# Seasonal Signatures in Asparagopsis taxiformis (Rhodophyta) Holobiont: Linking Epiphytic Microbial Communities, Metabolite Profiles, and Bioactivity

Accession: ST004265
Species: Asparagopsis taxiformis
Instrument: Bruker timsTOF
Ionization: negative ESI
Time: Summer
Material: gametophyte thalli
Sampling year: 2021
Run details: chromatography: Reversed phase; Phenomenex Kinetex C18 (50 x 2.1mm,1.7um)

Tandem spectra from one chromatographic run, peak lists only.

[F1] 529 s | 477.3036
M/Z	Abundance
370.785	9
477.303	100

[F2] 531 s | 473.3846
M/Z	Abundance
429.336	21
473.385	100

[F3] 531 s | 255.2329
M/Z	Abundance
255.234	100

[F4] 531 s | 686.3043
M/Z	Abundance
239.085	51
312.289	48
517.337	45
581.481	58
641.547	58
641.569	100

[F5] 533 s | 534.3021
M/Z	Abundance
126.904	100
312.291	39
313.300	10
345.154	5
399.712	5
473.385	54
474.385	29
475.392	6

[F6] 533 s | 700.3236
M/Z	Abundance
126.906	17
167.071	51
255.231	28
312.291	88
403.156	17
476.277	33
477.276	10
496.286	15
641.383	9
641.573	100
642.572	41

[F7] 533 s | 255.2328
M/Z	Abundance
255.233	100

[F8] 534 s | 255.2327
M/Z	Abundance
101.114	1
255.232	100

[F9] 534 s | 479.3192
M/Z	Abundance
126.905	2
378.297	2
433.835	2
479.319	100

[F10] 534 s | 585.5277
M/Z	Abundance
255.233	100
256.235	11

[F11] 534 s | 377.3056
M/Z	Abundance
110.992	9
317.281	23
333.317	14
334.317	13
377.305	100

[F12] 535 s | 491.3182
M/Z	Abundance
255.234	18
407.265	13
447.349	11
491.318	100

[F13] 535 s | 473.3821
M/Z	Abundance
377.305	26
387.271	14
473.383	100

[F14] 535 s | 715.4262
M/Z	Abundance
126.905	11
137.097	15
163.077	18
181.086	100
182.091	10
253.087	10
253.093	11
255.233	66
312.291	11
417.179	23
491.318	12
492.321	8
655.403	13

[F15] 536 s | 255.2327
M/Z	Abundance
237.223	1
255.233	100

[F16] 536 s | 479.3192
M/Z	Abundance
477.303	3
479.319	100

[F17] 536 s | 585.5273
M/Z	Abundance
255.233	100
256.236	14

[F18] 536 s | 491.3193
M/Z	Abundance
408.190	14
491.317	100

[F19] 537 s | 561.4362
M/Z	Abundance
255.233	100
256.236	10
305.195	4
539.727	3

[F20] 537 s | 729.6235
M/Z	Abundance
126.905	5
255.232	100
256.236	19
473.382	4
474.391	2
475.383	2

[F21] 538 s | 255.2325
M/Z	Abundance
237.225	2
255.233	100

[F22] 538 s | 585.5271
M/Z	Abundance
255.233	100
256.236	13

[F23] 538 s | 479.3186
M/Z	Abundance
152.968	4
377.305	5
479.319	100

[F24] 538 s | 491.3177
M/Z	Abundance
352.979	6
491.320	100

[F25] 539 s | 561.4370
M/Z	Abundance
255.233	100
256.235	16
305.195	5

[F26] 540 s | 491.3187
M/Z	Abundance
491.319	100
491.386	3

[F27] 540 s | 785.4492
M/Z	Abundance
126.905	7
785.449	100

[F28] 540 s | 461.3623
M/Z	Abundance
140.069	37
461.362	100

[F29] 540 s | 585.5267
M/Z	Abundance
255.232	100
256.237	16

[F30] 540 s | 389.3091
M/Z	Abundance
221.152	100

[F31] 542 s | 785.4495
M/Z	Abundance
126.906	5
275.200	4
785.450	100

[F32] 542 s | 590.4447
M/Z	Abundance
255.235	7
256.232	6
491.319	7
590.446	100

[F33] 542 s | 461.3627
M/Z	Abundance
461.360	100

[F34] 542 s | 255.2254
M/Z	Abundance
237.221	100

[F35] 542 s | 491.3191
M/Z	Abundance
489.359	8
491.318	100

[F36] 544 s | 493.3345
M/Z	Abundance
238.965	1
363.181	2
433.255	2
433.277	1
435.300	1
491.320	2
493.334	100

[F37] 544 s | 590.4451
M/Z	Abundance
112.986	20
192.988	12
350.239	16
493.329	32
493.344	24
590.445	100

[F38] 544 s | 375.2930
M/Z	Abundance
236.066	100

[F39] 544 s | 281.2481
M/Z	Abundance
148.015	10
281.250	100

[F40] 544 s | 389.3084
M/Z	Abundance
329.288	100

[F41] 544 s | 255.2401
M/Z	Abundance
157.971	67
237.222	84
238.226	100

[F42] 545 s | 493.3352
M/Z	Abundance
363.183	1
433.262	1
491.319	1
493.335	100

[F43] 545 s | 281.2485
M/Z	Abundance
154.549	1
281.248	100

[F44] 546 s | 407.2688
M/Z	Abundance
389.254	100
390.253	50
391.251	21
407.265	35

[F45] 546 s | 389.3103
M/Z	Abundance
329.287	100

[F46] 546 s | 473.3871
M/Z	Abundance
371.296	28
473.386	100

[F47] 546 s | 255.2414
M/Z	Abundance
255.213	3
255.233	100

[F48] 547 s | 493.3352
M/Z	Abundance
363.182	2
491.324	1
493.335	100

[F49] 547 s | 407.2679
M/Z	Abundance
152.969	16
389.256	100
390.254	25
391.256	13
407.266	19

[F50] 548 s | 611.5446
M/Z	Abundance
281.248	100
282.253	17
564.414	5

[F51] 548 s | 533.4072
M/Z	Abundance
126.905	46
219.091	6
473.385	100
474.386	42
475.382	6

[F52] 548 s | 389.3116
M/Z	Abundance
236.107	100
329.291	85

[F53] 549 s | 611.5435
M/Z	Abundance
281.249	100
282.253	18
564.414	3

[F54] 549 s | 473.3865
M/Z	Abundance
387.279	28
471.374	19
473.386	100

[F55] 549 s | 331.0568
M/Z	Abundance
126.905	71
269.248	18
311.280	14
312.282	14
329.277	13
329.290	100
331.055	28

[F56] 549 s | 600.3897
M/Z	Abundance
126.905	100
269.251	31
295.266	12
564.410	18
600.390	36

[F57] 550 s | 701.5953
M/Z	Abundance
312.289	51
313.293	12
314.298	10
416.262	6
456.264	7
476.272	9
477.278	6
497.277	5
516.276	8
641.571	100
642.574	65
643.580	9
655.420	20
656.423	8

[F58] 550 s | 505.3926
M/Z	Abundance
458.326	15
505.395	100

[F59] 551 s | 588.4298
M/Z	Abundance
112.986	19
255.230	37
256.236	31
257.241	12
281.249	75
282.255	23
305.196	14
533.347	16
588.430	100

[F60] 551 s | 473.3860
M/Z	Abundance
219.090	18
407.263	15
473.382	100

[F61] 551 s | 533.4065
M/Z	Abundance
126.905	58
213.189	5
473.226	4
473.385	100
474.387	38
475.385	6

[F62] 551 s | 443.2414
M/Z	Abundance
112.985	24
281.247	100
365.162	17

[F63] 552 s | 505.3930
M/Z	Abundance
126.906	46
443.351	100
461.360	99
505.394	96
